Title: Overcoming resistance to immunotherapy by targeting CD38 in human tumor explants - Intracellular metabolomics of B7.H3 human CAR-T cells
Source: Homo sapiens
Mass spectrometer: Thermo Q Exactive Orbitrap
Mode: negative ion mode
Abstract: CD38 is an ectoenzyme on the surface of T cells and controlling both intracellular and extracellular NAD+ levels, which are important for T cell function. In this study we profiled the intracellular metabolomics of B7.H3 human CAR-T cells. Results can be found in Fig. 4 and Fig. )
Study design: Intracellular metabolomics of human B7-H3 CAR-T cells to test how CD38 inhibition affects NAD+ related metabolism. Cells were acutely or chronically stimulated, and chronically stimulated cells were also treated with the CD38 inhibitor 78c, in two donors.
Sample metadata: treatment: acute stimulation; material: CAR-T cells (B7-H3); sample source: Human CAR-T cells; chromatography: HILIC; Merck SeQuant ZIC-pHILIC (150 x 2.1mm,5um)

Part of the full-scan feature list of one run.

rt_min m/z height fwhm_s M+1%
5.82 163.062 7.1e5 5 -
5.82 157.051 6.7e5 5 -
5.82 133.052 6.5e5 5 -
5.82 136.051 5.9e5 6 -
5.82 173.083 5.6e5 6 -
5.82 175.062 5.5e5 5 -
5.82 118.041 5.0e5 5 -
5.82 147.067 4.6e5 5 -
5.82 130.041 4.4e5 5 -
5.82 189.078 4.2e5 5 -
5.82 198.078 4.2e5 5 -
5.82 186.078 4.1e5 5 -
5.82 162.067 3.7e5 5 -
5.82 177.078 3.1e5 6 -
5.82 202.073 3.1e5 7 -
5.82 105.046 2.9e5 5 -
5.82 161.046 2.8e5 7 -
5.82 225.089 2.8e5 5 -
5.82 144.056 2.8e5 6 -
5.82 201.078 2.7e5 6 -
5.82 214.073 2.7e5 5 -
5.82 200.094 2.7e5 7 -
5.82 172.062 2.7e5 7 -
5.82 216.089 2.6e5 6 -
5.82 146.072 2.6e5 6 -
5.82 185.082 2.5e5 6 -
5.82 160.061 2.2e5 57 -
5.82 228.089 2.1e5 3 -
5.82 149.047 2.1e5 7 -
5.82 237.051 2.0e5 6 -
5.82 174.067 1.8e5 6 -
5.82 164.046 1.7e5 6 -
5.82 178.062 1.6e5 10 -
5.82 226.073 1.5e5 10 -
5.82 108.056 1.5e5 17 -
5.92 372.970 6.2e5 71 -
5.92 171.041 2.2e5 14 -
5.94 198.040 5.9e5 71 -
5.94 206.067 4.2e5 34 -
5.94 111.020 3.7e5 35 -
5.94 154.051 3.4e5 59 -
5.94 344.976 1.9e5 54 -
5.98 136.101 3.3e5 19 -
5.98 112.988 1.5e5 15 -
6.02 289.056 2.1e5 59 -
6.02 135.031 1.7e5 17 -
6.02 215.067 1.5e5 17 -
6.04 116.071 2.6e5 16 -
6.11 371.974 1.7e5 80 -
6.13 71.014 5.4e5 54 -
6.13 338.044 2.4e5 30 -
6.15 390.067 2.1e5 35 27
6.15 275.088 1.8e5 15 -
6.17 301.020 6.7e5 42 -
6.23 319.030 1.6e5 48 -
6.25 187.042 7.5e5 26 8
6.25 391.032 3.3e5 27 -
6.25 177.040 2.6e5 21 -
6.27 364.052 1.3e6 30 14
6.27 203.082 1.2e6 19 11
6.27 383.046 6.1e5 32 -
6.27 112.988 5.6e5 16 -
6.27 289.037 4.3e5 23 -
6.27 185.009 2.1e5 57 -
6.27 186.045 2.1e5 26 -
6.31 354.960 1.5e5 39 -
6.33 99.009 1.1e6 40 5
6.33 172.025 1.1e6 40 -
6.33 226.996 9.3e5 33 -
6.33 190.035 6.5e5 39 7
6.33 148.043 6.1e5 19 -
6.33 102.019 2.0e5 33 -
6.33 346.041 1.9e5 30 -
6.35 201.088 1.0e6 15 10
6.35 347.025 6.6e5 26 15
6.35 161.009 4.9e5 43 -
6.35 228.993 2.9e5 33 -
6.35 355.051 2.7e5 34 -
6.35 390.981 2.4e5 48 19
6.35 135.030 2.2e5 35 -
6.39 320.062 6.0e5 33 -
6.41 381.031 2.0e5 36 -
6.41 205.035 1.9e5 46 -
6.50 302.051 3.8e5 36 -
6.50 204.970 2.4e5 69 -
6.54 152.002 2.3e5 45 -
6.56 242.078 2.0e5 16 -
6.64 112.988 2.9e5 6 -
6.74 112.988 2.5e5 8 -
6.80 155.001 1.2e6 77 -
6.82 236.004 3.3e5 27 -
6.86 181.009 2.7e5 36 -
6.88 246.981 2.7e5 41 -
6.88 112.988 1.7e5 42 -
6.88 280.957 1.6e5 34 -
6.90 340.924 3.0e5 39 -
6.92 99.006 6.7e5 53 -
6.92 146.966 1.5e5 23 -
6.94 231.978 3.6e5 18 -
6.94 217.003 2.3e5 18 -
6.94 305.023 1.7e5 29 -
6.96 213.088 6.1e5 14 11
6.96 100.004 2.1e5 117 -
6.96 174.992 2.0e5 23 -
6.99 320.062 1.1e6 8 -
6.99 135.056 9.6e5 3 -
6.99 302.051 6.8e5 6 -
6.99 279.059 5.2e5 6 -
6.99 307.066 4.6e5 12 -
6.99 302.000 1.9e5 3 -
6.99 232.020 1.9e5 6 -
6.99 213.012 1.9e5 5 -
7.01 150.017 6.7e5 9 -
7.01 270.101 4.5e5 59 -
7.01 344.025 3.1e5 5 -
7.01 129.032 2.5e5 7 -
7.01 285.072 2.2e5 16 -
7.01 269.077 1.9e5 8 -
7.01 215.056 1.5e5 19 -
7.03 170.009 1.0e6 7 -
7.03 126.019 6.9e5 12 -
7.03 227.067 6.5e5 8 -
7.03 134.049 5.7e5 7 -
7.03 338.099 5.1e5 8 -
7.03 202.072 4.8e5 7 -
7.03 284.088 4.8e5 8 -
7.03 271.056 4.7e5 9 -
7.03 547.152 4.3e5 6 -
7.03 221.066 3.8e5 8 -
7.03 517.141 3.5e5 5 -
7.03 301.056 3.2e5 9 -
7.03 256.046 3.1e5 12 -
7.03 300.035 3.0e5 17 -
7.03 270.073 3.0e5 8 -
7.03 240.051 3.0e5 21 -
7.03 212.067 2.6e5 6 -
7.03 424.097 2.5e5 5 -
7.03 298.055 2.5e5 6 -
7.03 366.094 2.4e5 7 -
7.03 336.081 2.3e5 8 -
7.03 137.024 2.2e5 21 -
7.03 529.141 2.1e5 5 -
7.03 257.077 2.1e5 9 -
7.03 218.066 2.0e5 9 -
7.03 294.082 1.9e5 8 -
7.03 350.035 1.8e5 6 -
7.03 172.061 1.8e5 9 -
7.03 220.082 1.8e5 12 -
7.03 141.067 1.7e5 23 -
7.03 312.119 1.7e5 10 -
7.03 313.067 1.6e5 13 -
7.03 174.040 1.6e5 12 -
7.03 184.061 1.6e5 7 -
7.05 123.056 1.4e6 9 -
7.05 182.093 1.2e6 8 -
7.05 183.077 1.0e6 8 -
7.05 417.067 1.0e6 8 19
7.05 274.056 1.0e6 9 20
7.05 331.067 1.0e6 15 16
7.05 329.051 1.0e6 8 11
7.05 156.030 8.9e5 7 -
7.05 465.099 8.8e5 8 -
7.05 263.040 7.8e5 24 -
7.05 251.003 6.7e5 8 -
7.05 214.035 6.3e5 8 -
7.05 447.089 6.2e5 7 -
7.05 303.053 6.1e5 6 -
7.05 243.051 4.6e5 10 -
7.05 328.067 4.6e5 7 32
7.05 140.035 4.3e5 9 -
7.05 199.072 4.0e5 10 -
7.05 311.052 3.9e5 8 -
7.05 326.088 3.9e5 8 -
7.05 266.066 3.8e5 7 -
7.05 211.072 3.8e5 16 -
7.05 310.056 3.6e5 7 -
7.05 387.056 3.5e5 7 -
7.05 125.035 3.1e5 9 -
7.05 177.040 2.9e5 19 -
7.05 254.030 2.8e5 10 -
7.05 116.035 2.8e5 9 -
7.05 184.025 2.8e5 9 -
7.05 242.067 2.6e5 12 -
7.05 385.089 2.3e5 14 -
7.05 438.089 2.2e5 6 -
7.05 376.099 2.2e5 15 -
7.05 383.073 2.1e5 6 -
7.05 463.084 2.1e5 8 -
7.05 264.096 2.0e5 8 -
7.05 141.006 2.0e5 6 -
7.05 435.077 1.9e5 8 -
7.05 347.061 1.8e5 15 -
7.05 407.083 1.7e5 6 -
7.05 357.046 1.6e5 12 -
7.05 206.066 1.5e5 8 -
7.05 363.037 1.5e5 7 -
7.07 317.051 1.2e6 9 14
7.07 254.078 9.8e5 9 -
7.07 285.025 8.9e5 8 -
7.07 88.988 6.0e5 19 -
7.07 247.045 5.3e5 15 -
7.07 211.024 5.3e5 9 -
7.07 203.019 5.1e5 8 -
7.07 389.072 4.5e5 9 -
7.07 229.035 4.4e5 16 -
7.07 213.040 4.4e5 9 -
7.07 171.066 4.3e5 10 -
7.07 377.072 4.2e5 10 -
7.07 140.986 4.2e5 7 -
7.07 347.042 4.2e5 5 -
7.07 210.040 4.1e5 12 -
7.07 113.024 4.1e5 13 -
7.07 121.040 3.3e5 13 -
7.07 212.056 3.2e5 10 -
7.07 167.046 3.1e5 10 -
7.07 244.046 2.9e5 22 -
7.07 83.014 2.6e5 25 -
7.07 373.041 2.5e5 8 -
7.07 235.045 2.4e5 12 -
7.07 351.104 2.4e5 13 -
7.07 153.030 2.3e5 13 -
7.07 179.046 2.3e5 12 -
7.07 265.045 2.3e5 15 -
7.07 216.051 2.3e5 16 -
7.07 170.046 2.1e5 10 -
7.07 315.072 2.1e5 8 -
7.07 333.046 1.9e5 12 -
7.07 361.041 1.8e5 9 -
7.07 303.072 1.8e5 10 -
7.07 230.030 1.8e5 14 -
7.07 384.105 1.7e5 17 -
7.07 445.061 1.7e5 9 -
7.07 259.129 1.7e5 10 -
7.07 136.040 1.6e5 13 -
7.07 112.040 1.5e5 22 -
7.07 466.083 1.5e5 5 -
7.09 142.998 1.4e6 13 -
7.09 199.024 9.5e5 9 -
7.09 127.003 9.4e5 14 -
7.09 198.040 7.1e5 12 -
7.09 124.991 6.8e5 7 -
7.09 169.014 6.3e5 9 -
7.09 293.051 6.3e5 16 -
7.09 381.030 4.9e5 12 -
7.09 143.035 4.3e5 14 -
7.09 154.998 4.3e5 9 -
7.09 197.056 3.7e5 20 -
7.09 114.019 3.6e5 20 -
7.09 144.030 2.9e5 17 -
7.09 247.093 2.3e5 20 -
7.09 226.035 2.2e5 25 -
7.09 154.051 2.0e5 12 -
7.09 228.098 1.9e5 16 -
7.09 171.041 1.8e5 29 -
7.09 193.035 1.7e5 12 -
7.09 405.067 1.5e5 16 -
7.11 155.046 9.7e5 10 -
7.11 154.014 9.4e5 12 -
7.11 339.056 7.1e5 12 -
7.11 289.056 7.1e5 13 -
7.11 192.077 2.7e5 10 -
7.11 231.031 2.0e5 6 -
7.11 253.094 1.8e5 13 -
7.11 203.036 1.6e5 6 -
7.13 330.063 5.3e5 13 -
7.13 273.025 3.3e5 10 -
7.13 124.004 3.2e5 13 -
7.13 207.051 2.3e5 17 -
7.13 209.009 1.5e5 52 -
7.15 182.009 1.2e6 12 -
7.15 158.014 8.2e5 6 -
7.15 359.062 7.0e5 13 16
7.15 205.035 6.9e5 9 -
7.15 223.045 4.3e5 12 -
7.15 110.024 4.1e5 14 -
7.15 98.025 3.3e5 72 -
7.15 292.067 3.2e5 13 -
7.15 239.019 3.0e5 50 -
7.15 327.019 2.1e5 7 -
7.15 161.045 1.9e5 17 -
7.15 368.062 1.7e5 9 -
7.15 178.982 1.7e5 7 -
7.15 216.091 1.6e5 16 -
7.15 425.083 1.5e5 12 -
7.15 242.078 1.5e5 35 -
7.17 364.052 2.9e5 7 -
7.17 272.040 1.7e5 22 -
7.17 467.067 1.6e5 17 -
7.17 223.024 1.5e5 17 -
7.19 121.082 3.5e5 10 -
7.19 323.050 1.7e5 12 -
7.19 367.051 1.6e5 7 -
7.21 301.067 8.3e5 13 13
7.21 245.030 8.1e5 19 -
7.21 215.067 5.4e5 10 -
7.21 169.061 5.2e5 19 -
7.21 250.064 2.4e5 38 -
7.21 353.036 2.0e5 9 -
7.21 291.062 1.6e5 10 -
7.23 319.067 1.1e6 14 14
7.23 217.035 8.6e5 16 -
7.23 88.004 7.5e5 14 -
7.23 282.084 4.1e5 16 -
7.23 241.035 3.7e5 26 -
7.23 197.045 3.3e5 10 -
7.23 176.020 2.2e5 56 -
7.23 272.088 2.1e5 22 -
7.23 264.059 1.6e5 12 -
7.23 226.996 1.5e5 35 -
7.25 151.026 1.2e6 9 -
7.25 241.046 2.9e5 16 -
7.26 126.905 7.1e5 8 -
7.26 439.089 2.8e5 14 -
7.26 215.837 1.6e5 7 -
7.28 162.960 3.3e5 61 -
7.30 86.025 1.4e6 14 -
7.30 284.041 7.7e5 14 -
7.30 113.996 5.5e5 12 16
7.30 130.998 4.1e5 12 -
7.30 145.050 3.0e5 12 -
7.30 187.097 2.8e5 16 -
7.30 371.062 1.5e5 49 -
7.32 100.985 1.0e6 86 -
7.32 137.035 7.8e5 30 -
7.32 425.057 3.0e5 9 -
7.32 450.948 2.6e5 15 -
7.32 391.088 2.5e5 34 -
7.32 122.967 2.2e5 41 -
7.32 104.035 2.2e5 14 -
7.32 213.051 1.9e5 14 -
7.32 318.063 1.8e5 12 -
7.34 391.032 7.1e5 9 -
7.34 123.902 5.4e5 59 -
7.34 203.056 4.0e5 16 -
7.34 100.040 3.2e5 30 -
7.34 390.036 2.1e5 9 -
7.34 102.056 1.8e5 80 -
7.34 298.913 1.7e5 45 -
7.36 371.974 6.9e5 15 -
7.36 85.029 6.6e5 23 -
7.36 293.996 6.5e5 13 -
7.36 361.077 4.4e5 32 19
7.36 227.067 4.1e5 30 -
7.36 119.066 2.3e5 12 -
7.40 228.931 2.2e5 54 -
7.42 159.066 1.7e5 15 -
7.44 228.051 1.1e6 13 10
7.44 303.035 1.0e6 31 -
7.44 447.089 9.0e5 12 18
7.44 455.074 4.6e5 10 17
7.44 277.044 4.3e5 13 -
7.44 379.122 3.3e5 17 -
7.44 125.900 2.0e5 25 -
7.44 243.014 1.8e5 28 -
7.44 191.056 1.5e5 10 -
7.46 201.004 4.9e5 13 -
7.46 103.999 4.3e5 68 -
7.46 139.999 3.3e5 10 -
7.46 519.116 2.5e5 10 -
7.46 95.025 1.7e5 16 -
7.48 225.051 4.3e5 16 -
7.48 569.107 3.4e5 9 31
7.48 349.077 2.7e5 37 -
7.48 182.045 2.3e5 41 -
7.48 193.061 2.3e5 13 -
7.48 373.077 2.1e5 20 -
7.48 227.019 1.9e5 15 -
7.50 183.041 8.4e5 56 -
7.50 141.019 8.0e5 50 -
7.50 135.056 5.6e5 19 -
7.50 181.061 5.5e5 12 -
7.50 575.106 4.7e5 12 23
7.50 359.035 2.4e5 12 -
7.50 200.056 1.7e5 22 -
7.50 209.056 1.6e5 38 -
7.50 286.062 1.5e5 16 -
7.52 525.116 9.5e5 9 23
7.52 163.051 3.0e5 15 -
7.52 181.014 2.3e5 51 -
7.52 111.056 2.3e5 45 -
7.52 460.077 1.9e5 20 -
7.52 437.013 1.9e5 12 -
7.52 148.051 1.9e5 19 -
7.52 191.046 1.6e5 20 -
7.52 155.035 1.6e5 42 -
7.53 254.078 4.8e5 14 -
7.53 265.056 3.4e5 19 -
7.53 159.030 2.9e5 13 -
7.53 276.044 2.5e5 15 -
7.53 524.119 2.5e5 9 -
7.53 173.957 2.4e5 75 -
7.53 151.061 1.9e5 14 -
7.55 152.083 8.7e5 14 -
7.55 287.057 7.2e5 21 13
7.55 113.024 4.8e5 39 -
7.55 180.077 3.7e5 14 -
7.55 258.061 3.0e5 30 -
7.55 134.072 2.3e5 16 -
7.55 204.075 2.3e5 13 -
7.55 146.072 2.0e5 15 -
